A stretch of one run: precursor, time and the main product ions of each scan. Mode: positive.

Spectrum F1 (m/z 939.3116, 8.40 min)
mass/charge | rel. int.
881.667 | 56
880.662 | 59
662.412 | 46
661.411 | 74
631.385 | 62
527.305 | 47
374.155 | 100
301.176 | 45
226.948 | 42
219.171 | 96

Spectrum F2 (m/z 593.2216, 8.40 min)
mass/charge | rel. int.
591.382 | 100
534.388 | 22
533.380 | 31
481.275 | 28
480.263 | 17
479.266 | 21
307.116 | 16
213.075 | 86
211.057 | 21
195.065 | 47

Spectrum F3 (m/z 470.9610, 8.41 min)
mass/charge | rel. int.
469.448 | 7
469.384 | 100
466.240 | 5
268.031 | 5
201.185 | 5
174.112 | 5
173.120 | 7
172.114 | 39
116.053 | 16
101.081 | 5

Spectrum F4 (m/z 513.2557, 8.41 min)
mass/charge | rel. int.
511.404 | 92
482.167 | 66
468.301 | 60
456.532 | 62
290.794 | 62
200.863 | 60
177.057 | 66
172.111 | 100
158.964 | 60
129.996 | 66

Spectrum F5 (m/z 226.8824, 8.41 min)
mass/charge | rel. int.
210.122 | 38
200.135 | 53
197.101 | 48
185.110 | 45
184.098 | 100
183.091 | 70
171.096 | 41
169.081 | 56
152.055 | 51
119.974 | 46

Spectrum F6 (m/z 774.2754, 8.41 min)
mass/charge | rel. int.
772.491 | 53
714.493 | 70
603.376 | 46
335.174 | 47
334.166 | 55
316.150 | 43
295.114 | 52
277.113 | 100
260.163 | 50
235.172 | 40

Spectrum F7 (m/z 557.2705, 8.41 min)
mass/charge | rel. int.
555.569 | 54
554.887 | 100
554.391 | 72
554.285 | 67
522.275 | 64
435.193 | 60
348.283 | 56
256.229 | 59
226.945 | 53
129.990 | 60

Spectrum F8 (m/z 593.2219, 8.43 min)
mass/charge | rel. int.
591.380 | 100
533.375 | 82
479.261 | 43
421.254 | 25
213.078 | 96
195.066 | 34
193.049 | 36
177.052 | 26
167.070 | 29
149.062 | 32

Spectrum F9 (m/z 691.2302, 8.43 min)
mass/charge | rel. int.
689.500 | 25
632.433 | 21
632.415 | 26
631.410 | 28
519.294 | 20
325.167 | 22
269.100 | 22
251.092 | 100
233.082 | 30
205.088 | 58

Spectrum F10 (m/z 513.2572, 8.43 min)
mass/charge | rel. int.
511.339 | 100
510.854 | 42
471.110 | 76
267.162 | 42
177.113 | 40
172.116 | 80
158.967 | 39
153.050 | 41
138.095 | 48
122.097 | 45

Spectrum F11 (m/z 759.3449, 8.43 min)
mass/charge | rel. int.
757.561 | 60
757.516 | 64
757.498 | 57
757.025 | 65
691.442 | 57
647.450 | 68
535.316 | 100
423.209 | 75
226.951 | 74
216.924 | 61

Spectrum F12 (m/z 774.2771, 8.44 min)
mass/charge | rel. int.
772.495 | 97
714.488 | 87
712.488 | 60
654.463 | 63
334.166 | 100
316.144 | 59
270.149 | 64
254.150 | 59
249.112 | 68
242.153 | 80

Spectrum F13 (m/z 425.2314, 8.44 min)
mass/charge | rel. int.
381.744 | 91
366.859 | 83
357.996 | 100
278.118 | 96
242.059 | 87
186.100 | 79
145.018 | 87
142.941 | 85
132.986 | 75
99.050 | 83

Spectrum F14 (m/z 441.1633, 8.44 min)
mass/charge | rel. int.
438.767 | 62
438.231 | 89
380.427 | 60
371.162 | 100
357.146 | 68
316.156 | 56
312.303 | 60
271.139 | 57
212.235 | 54
198.123 | 50

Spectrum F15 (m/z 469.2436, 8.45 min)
mass/charge | rel. int.
467.462 | 13
467.315 | 12
312.201 | 11
286.041 | 14
265.956 | 12
184.909 | 13
172.165 | 12
172.114 | 100
129.989 | 11
116.052 | 40

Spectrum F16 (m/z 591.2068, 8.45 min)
mass/charge | rel. int.
589.428 | 94
589.388 | 100
533.379 | 51
531.366 | 45
479.260 | 68
419.239 | 46
391.289 | 54
213.077 | 65
211.064 | 76
195.067 | 48

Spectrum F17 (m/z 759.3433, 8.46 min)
mass/charge | rel. int.
757.534 | 67
757.477 | 59
693.460 | 57
692.440 | 55
691.436 | 62
648.451 | 77
647.450 | 100
535.319 | 54
423.190 | 56
281.040 | 54

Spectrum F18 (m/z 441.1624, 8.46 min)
mass/charge | rel. int.
439.352 | 100
439.130 | 76
383.195 | 62
379.185 | 67
371.168 | 93
235.142 | 64
189.169 | 60
148.976 | 67
146.053 | 88
137.861 | 91

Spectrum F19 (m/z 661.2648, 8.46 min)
mass/charge | rel. int.
659.515 | 40
601.455 | 41
490.339 | 41
489.315 | 46
471.104 | 29
389.199 | 31
225.074 | 100
208.063 | 40
184.882 | 32
161.059 | 43

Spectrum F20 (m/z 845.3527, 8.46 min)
mass/charge | rel. int.
842.564 | 37
785.603 | 41
364.172 | 51
297.098 | 64
279.087 | 100
265.964 | 56
251.095 | 67
235.095 | 41
233.079 | 40
226.956 | 49

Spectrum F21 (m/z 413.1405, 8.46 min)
mass/charge | rel. int.
411.309 | 80
378.187 | 69
371.305 | 29
371.159 | 84
245.062 | 45
218.109 | 100
172.113 | 67
158.976 | 90
129.987 | 67
116.050 | 78

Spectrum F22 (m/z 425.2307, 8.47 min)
mass/charge | rel. int.
423.207 | 69
357.130 | 87
339.092 | 80
316.024 | 67
315.321 | 75
279.290 | 71
249.060 | 100
207.825 | 75
178.038 | 75
129.992 | 84

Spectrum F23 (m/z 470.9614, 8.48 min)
mass/charge | rel. int.
469.381 | 45
427.727 | 16
409.272 | 15
289.771 | 15
174.108 | 16
173.118 | 16
172.116 | 100
129.987 | 19
128.140 | 23
116.054 | 53

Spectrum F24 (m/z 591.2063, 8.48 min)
mass/charge | rel. int.
589.417 | 45
531.365 | 43
479.264 | 100
419.238 | 38
336.233 | 27
307.108 | 35
212.061 | 31
211.057 | 47
193.045 | 30
165.054 | 42

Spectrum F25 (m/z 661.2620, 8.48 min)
mass/charge | rel. int.
602.482 | 44
601.445 | 47
489.317 | 62
265.972 | 47
243.093 | 39
225.077 | 100
207.062 | 55
197.082 | 38
161.062 | 53
105.069 | 38

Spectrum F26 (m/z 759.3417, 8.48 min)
mass/charge | rel. int.
757.020 | 56
756.513 | 44
692.459 | 45
691.433 | 100
648.450 | 55
647.443 | 63
536.314 | 58
535.328 | 78
517.337 | 44
423.200 | 40

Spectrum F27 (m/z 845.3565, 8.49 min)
mass/charge | rel. int.
843.579 | 63
843.516 | 61
734.498 | 56
674.463 | 62
279.087 | 100
265.959 | 57
261.075 | 98
251.092 | 60
205.088 | 61
158.968 | 55

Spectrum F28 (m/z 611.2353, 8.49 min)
mass/charge | rel. int.
609.330 | 96
609.027 | 42
577.888 | 39
576.884 | 35
566.335 | 33
319.138 | 33
283.257 | 100
274.086 | 39
269.104 | 35
225.047 | 34

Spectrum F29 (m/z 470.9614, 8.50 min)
mass/charge | rel. int.
469.382 | 10
404.350 | 10
286.036 | 11
209.078 | 10
207.108 | 10
174.110 | 16
173.116 | 19
172.115 | 100
129.993 | 17
116.052 | 45

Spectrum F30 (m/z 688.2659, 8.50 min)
mass/charge | rel. int.
631.413 | 50
628.452 | 24
516.329 | 33
308.149 | 25
269.101 | 59
251.092 | 100
233.079 | 38
223.092 | 34
205.087 | 41
187.073 | 36

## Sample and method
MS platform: maXis
Preparation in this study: Compounds diluted from 10 mM DMSO stock to 10 µM in methanol; Kinetex C18 column, 7 min water-acetonitrile gradient with 0.1% formic acid; maXis qTOF, positive ESI, data-dependent MS/MS.
This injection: method: Bruker maXis qTOF, positive ESI, C18 reversed phase LC-MS/MS; run type: standard; material: natural product library compound MLS001158986
Study: NIH Natural Products Library
